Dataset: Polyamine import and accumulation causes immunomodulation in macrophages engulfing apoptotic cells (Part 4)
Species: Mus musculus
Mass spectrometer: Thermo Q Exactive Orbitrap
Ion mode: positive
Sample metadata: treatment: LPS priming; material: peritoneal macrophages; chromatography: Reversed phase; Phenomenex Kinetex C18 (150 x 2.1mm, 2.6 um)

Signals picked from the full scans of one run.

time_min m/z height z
4.16 129.066 1.2e5 -
4.16 201.991 5.5e5 -
4.16 172.996 4.4e5 -
4.16 189.959 3.6e5 -
4.16 302.895 2.8e5 -
4.16 190.003 2.4e5 -
4.16 163.984 1.6e5 -
4.16 260.924 1.4e5 -
4.17 143.039 5.0e5 -
4.17 190.993 4.8e5 -
4.17 296.859 3.4e5 -
4.17 183.982 2.9e5 -
4.17 199.997 2.9e5 -
4.17 139.999 2.1e5 -
4.17 217.953 1.8e5 -
4.17 238.927 1.8e5 -
4.17 127.967 2.7e5 -
4.17 201.999 1.8e5 -
4.17 124.051 1.3e5 -
4.17 99.516 1.0e5 -
4.18 156.966 1.2e6 -
4.18 88.510 1.2e6 -
4.18 277.023 2.4e5 -
4.18 128.971 1.6e5 -
4.18 332.885 1.3e5 -
4.19 242.998 4.1e5 -
4.19 87.092 2.1e5 -
4.19 119.517 2.1e5 -
4.19 160.965 1.9e5 -
4.19 181.996 1.8e5 -
4.19 153.959 1.2e5 -
4.20 72.938 6.4e5 -
4.20 172.996 3.5e5 -
4.20 90.507 1.1e6 -
4.20 251.023 3.9e5 -
4.20 117.935 3.2e5 -
4.20 351.012 3.0e5 -
4.20 115.519 2.9e5 -
4.20 274.901 2.1e5 -
4.20 146.973 2.0e5 -
4.20 277.859 1.6e5 -
4.20 286.891 1.6e5 -
4.20 84.960 1.4e5 -
4.20 89.071 1.3e5 -
4.20 122.060 1.2e5 -
4.21 276.896 1.5e6 -
4.21 110.025 1.2e6 -
4.21 204.966 7.6e5 -
4.21 182.977 7.5e5 -
4.21 213.946 1.6e5 -
4.21 67.996 1.5e5 -
4.21 102.031 1.4e5 -
4.21 154.984 1.0e6 -
4.21 112.520 5.1e5 -
4.21 333.930 1.8e5 -
4.21 308.857 1.8e5 -
4.21 246.861 1.7e5 -
4.21 249.970 1.2e5 -
4.22 95.044 1.4e5 -
4.23 148.474 1.7e5 -
4.23 119.037 1.3e5 -
4.23 98.510 4.2e5 -
4.23 117.025 1.1e5 -
4.24 110.017 1.2e6 -
4.24 154.985 7.4e5 -
4.24 164.979 3.0e5 -
4.24 224.996 2.8e5 -
4.24 102.038 1.4e5 -
4.24 108.015 1.2e5 -
4.24 85.040 1.0e5 -
4.24 110.017 1.4e6 -
4.24 90.507 7.5e5 -
4.24 158.541 1.5e5 -
4.24 234.005 1.1e5 -
4.25 115.964 1.5e6 -
4.25 159.962 3.5e5 -
4.25 89.071 1.3e5 -
4.26 259.893 2.2e5 -
4.26 184.181 1.7e5 -
4.26 102.067 1.6e5 -
4.26 331.915 1.4e5 -
4.26 191.001 2.0e5 -
4.26 77.002 1.9e5 -
4.26 182.998 1.7e5 -
4.26 98.097 1.6e5 -
4.26 169.006 1.5e5 -
4.26 125.972 1.3e5 -
4.26 155.002 1.3e5 -
4.26 80.050 1.3e5 -
4.26 104.035 1.2e5 -
4.26 166.097 1.2e5 -
4.26 255.231 1.1e5 -
4.27 138.980 1.4e5 -
4.27 113.969 2.8e5 -
4.27 154.486 1.3e5 -
4.28 174.976 2.3e5 -
4.28 91.028 3.3e5 -
4.29 202.509 1.4e5 -
4.29 89.002 1.2e5 -
4.29 191.971 5.2e5 -
4.29 132.978 2.7e5 -
4.29 143.154 1.4e5 -
4.29 158.954 1.4e5 -
4.29 158.540 1.3e5 -
4.29 106.012 1.3e5 -
4.29 187.964 1.2e5 -
4.30 99.013 1.3e6 -
4.30 110.017 1.0e6 -
4.30 72.938 7.5e5 -
4.30 138.480 6.5e5 -
4.30 271.916 5.7e5 -
4.30 237.992 5.1e5 -
4.30 128.971 1.5e5 -
4.30 277.859 1.4e5 -
4.30 73.085 1.2e5 -
4.30 154.984 5.9e5 -
4.30 89.506 5.7e5 -
4.30 173.001 3.3e5 -
4.30 172.996 2.3e5 -
4.30 126.955 2.1e5 -
4.30 188.457 1.4e5 -
4.30 182.998 1.0e5 -
4.31 107.518 5.2e5 -
4.31 113.007 4.1e5 -
4.31 285.893 3.3e5 -
4.31 290.912 2.1e5 -
4.31 396.902 2.0e5 -
4.31 109.516 1.4e5 -
4.31 225.987 1.1e5 -
4.31 195.020 1.1e5 -
4.31 139.963 1.2e6 -
4.31 114.967 9.4e5 -
4.31 99.011 6.2e5 -
4.31 256.002 2.8e5 -
4.31 142.967 1.5e5 -
4.31 242.022 1.2e5 -
4.32 113.108 5.4e5 -
4.32 114.961 1.7e5 -
4.32 187.126 8.9e4 -
4.32 222.016 8.5e4 -
4.33 305.899 4.6e5 -
4.33 156.102 1.3e5 -
4.33 201.999 1.2e5 -
4.33 98.097 1.2e5 -
4.33 199.169 1.1e5 -
4.33 120.026 9.8e4 -
4.34 159.965 3.5e5 -
4.34 132.975 2.8e5 -
4.34 98.016 2.6e5 -
4.34 141.952 2.1e5 -
4.34 172.152 1.3e5 -
4.34 124.039 1.2e5 -
4.34 130.977 2.2e5 -
4.34 202.975 1.9e5 -
4.34 82.023 1.2e5 -
4.34 168.990 1.2e5 -
4.34 234.005 1.1e5 -
4.35 123.081 9.8e4 -
4.35 117.028 4.7e5 -
4.36 112.967 1.2e6 -
4.36 142.962 6.6e5 -
4.36 98.509 5.4e5 -
4.36 113.960 4.4e5 -
4.36 113.961 4.0e5 -
4.36 213.147 1.4e5 -
4.36 191.001 1.3e5 -
4.36 119.037 1.1e5 -
4.36 167.042 1.0e5 -
4.36 110.017 6.9e5 -
4.36 275.888 1.3e5 -
4.36 125.972 1.1e5 -
4.36 85.029 8.8e4 -
4.37 127.972 2.3e5 -
4.37 103.032 1.4e5 -
4.37 140.991 1.2e5 -
4.37 115.968 1.1e5 -
4.37 81.521 1.4e6 -
4.37 110.017 6.8e5 -
4.37 140.962 5.1e5 -
4.37 174.956 1.8e5 -
4.37 163.984 1.6e5 -
4.37 194.117 1.1e5 -
4.38 113.968 3.1e5 -
4.38 173.977 1.4e5 -
4.38 115.980 1.4e5 -
4.38 295.870 1.3e5 -
4.38 182.998 1.1e5 -
4.38 119.957 9.2e4 -
4.38 176.013 8.8e4 -
4.39 158.972 3.2e5 -
4.39 181.977 1.1e5 -
4.39 106.510 1.0e5 -
4.39 83.064 1.8e5 -
4.39 89.003 1.1e5 -
4.40 129.979 7.9e5 -
4.40 90.092 4.0e5 -
4.40 177.979 3.7e5 -
4.40 124.039 1.5e5 -
4.40 331.914 1.3e5 -
4.40 106.012 1.0e5 -
4.40 112.510 1.0e5 -
4.40 241.883 9.0e4 -
4.41 182.977 4.5e5 -
4.41 100.932 2.7e5 -
4.41 193.930 2.3e5 -
4.41 105.017 1.7e5 -
4.41 73.085 1.1e5 -
4.41 155.081 9.0e4 -
4.41 238.927 8.5e4 -
4.41 272.901 7.6e4 -
4.41 138.028 2.9e5 -
4.41 105.520 2.8e5 -
4.41 163.491 1.0e5 -
4.41 143.963 9.6e4 -
4.41 143.975 8.8e4 -
4.42 114.519 1.4e5 -
4.42 142.959 4.0e5 -
4.42 112.520 2.2e5 -
4.42 160.969 2.2e5 -
4.42 141.952 1.8e5 -
4.42 254.948 9.7e4 -
4.43 102.031 7.5e4 -
4.43 289.926 1.2e5 -
4.43 153.127 7.0e4 -
4.44 113.961 3.4e5 -
4.44 154.985 2.7e5 -
4.44 166.097 8.5e4 -
4.44 121.966 7.6e4 -
4.44 90.009 4.0e5 -
4.44 154.984 3.5e5 -
4.44 112.520 2.3e5 -
4.44 141.952 1.7e5 -
4.44 211.940 1.3e5 -
4.44 140.082 1.1e5 -
4.45 87.005 7.5e5 -
4.45 191.001 9.5e4 -
4.46 169.086 8.2e4 -
4.46 119.037 7.7e4 -
4.46 110.017 4.7e5 -
4.46 131.969 1.3e5 -
4.46 168.990 9.4e4 -
4.46 302.914 9.2e4 -
4.46 260.924 8.4e4 -
4.46 182.950 7.9e4 -
4.46 179.063 7.8e4 -
4.47 114.972 4.3e5 -
4.47 141.964 1.3e5 -
4.47 113.968 2.4e5 -
4.47 126.990 1.1e5 -
4.47 122.068 1.0e5 -
4.47 157.133 8.4e4 -
4.47 158.968 8.2e4 -
4.48 103.510 5.9e5 -
4.48 119.517 1.1e5 -
4.48 131.979 8.4e4 -
4.48 355.875 8.2e4 -
4.49 103.087 8.1e4 -
4.49 486.959 9.3e4 -
4.49 169.122 8.0e4 -
4.49 197.153 6.1e4 -
4.50 170.488 9.3e4 -
4.50 108.507 7.9e4 -
4.50 102.031 6.4e4 -
4.50 95.086 6.8e4 -
4.51 90.009 3.1e5 -
4.51 114.022 2.0e5 -
4.51 254.948 9.2e4 -
4.51 114.074 9.1e4 -
4.51 226.974 7.3e4 -
4.52 176.952 1.0e5 -
4.52 182.951 1.0e5 -
4.52 126.066 7.6e4 -
4.52 303.920 7.3e4 -
4.52 141.953 1.5e5 -
4.52 98.518 1.3e5 -
4.53 113.968 2.2e5 -
4.53 154.997 2.2e5 -
4.54 100.014 1.8e5 -
4.54 82.023 8.2e4 -
4.54 73.085 7.8e4 -
4.55 113.961 2.6e5 -
4.55 110.017 2.5e5 -
4.55 77.002 8.8e4 -
4.55 103.087 8.5e4 -
4.55 181.122 7.1e4 -
4.55 98.509 3.1e5 -
4.55 125.972 8.2e4 -
4.55 209.153 7.6e4 -
4.55 316.914 7.5e4 -
4.55 112.510 7.3e4 -
4.56 308.857 7.7e4 -
4.56 149.082 7.4e4 -
4.56 95.086 6.3e4 -
4.56 90.009 2.3e5 -
4.56 114.022 1.5e5 -
4.56 157.133 7.1e4 -
4.56 129.055 6.1e4 -
4.57 143.975 1.1e5 -
4.57 137.060 9.9e4 -
4.57 163.940 8.4e4 -
4.57 246.861 7.8e4 -
4.57 183.138 7.5e4 -
4.57 153.011 7.3e4 -
4.57 136.112 7.3e4 -
4.57 153.956 8.5e4 -
4.57 96.045 7.6e4 -
4.57 169.122 7.1e4 -
4.57 157.988 6.1e4 -
4.58 226.974 8.5e4 -
4.58 190.979 6.5e4 -
4.58 111.044 6.0e4 -
4.58 110.017 2.5e5 -
4.58 179.493 9.4e4 -
4.58 131.979 8.1e4 -
4.58 108.537 8.1e4 -
4.59 192.979 1.1e6 -
4.59 90.948 2.9e5 -
4.59 90.009 2.0e5 -
4.59 108.959 1.5e5 -
4.59 119.090 6.9e4 -
4.59 115.968 6.9e4 -
4.59 151.937 3.0e5 -
4.59 183.981 1.2e5 -
4.59 168.990 1.1e5 -
4.59 163.039 8.6e4 -
4.59 116.966 6.9e4 -
4.59 112.051 6.9e4 -
4.59 161.973 6.8e4 -
4.59 158.968 6.6e4 -
4.60 138.066 8.1e4 -
4.60 135.066 6.3e4 -
4.61 98.509 2.9e5 -
4.61 115.519 8.6e4 -
4.61 131.979 7.4e4 -
4.61 228.232 7.1e4 -
4.61 143.963 7.0e4 -
4.61 158.154 6.7e4 -
4.61 191.001 1.2e5 -
4.61 115.039 9.0e4 -
4.61 235.959 7.7e4 -
4.61 114.017 7.3e4 -
4.62 104.512 7.7e4 -
4.62 154.985 1.1e5 -
4.63 283.262 8.4e4 -
4.63 125.961 8.4e4 -
4.63 136.953 1.2e5 -
4.63 117.055 7.4e4 -
4.63 97.029 6.4e4 -
4.64 125.972 9.2e4 -
4.64 107.951 9.0e4 -
4.64 170.488 7.7e4 -
4.64 117.980 6.5e4 -
4.64 98.516 2.8e5 -
4.64 90.009 1.6e5 -
4.64 124.038 9.9e4 -
4.65 113.960 1.9e5 -
4.65 135.945 1.4e5 -
4.65 112.051 8.7e4 -
4.65 130.041 7.6e4 -
4.65 141.953 1.4e5 -
4.65 113.969 1.0e5 -
4.65 110.025 9.5e4 -
4.65 82.023 8.9e4 -
4.65 137.060 7.5e4 -
4.65 154.999 6.6e4 -
4.66 218.984 7.2e4 -
4.66 102.067 6.3e4 -
4.67 141.978 8.5e4 -
4.67 111.044 6.9e4 -
4.67 123.117 6.4e4 -
4.67 136.112 6.3e4 -
4.67 102.038 5.8e4 -
4.67 118.943 2.3e5 -
4.67 303.920 7.7e4 -
4.67 331.915 6.6e4 -
4.67 226.974 6.3e4 -
4.68 131.534 9.8e4 -
4.68 135.530 7.2e4 -
4.68 126.091 7.2e4 -
4.69 139.086 6.9e4 -
4.69 104.512 5.4e4 -
4.70 158.154 6.8e4 -
4.70 117.980 5.7e4 -
4.71 114.022 1.5e5 -
4.71 199.132 6.7e4 -
4.71 90.529 6.0e4 -
4.71 69.071 5.7e4 -
4.71 102.067 7.8e4 -
4.73 112.520 8.8e4 -
4.73 157.133 6.3e4 -
4.73 144.138 5.7e4 -
4.73 166.943 5.6e4 -
4.73 209.153 6.7e4 -
4.73 71.061 6.6e4 -
4.73 290.912 6.6e4 -
4.73 163.039 6.4e4 -
4.74 90.009 1.5e5 -
4.74 114.022 1.3e5 -
4.74 136.062 5.1e4 -
4.74 199.000 5.8e4 -
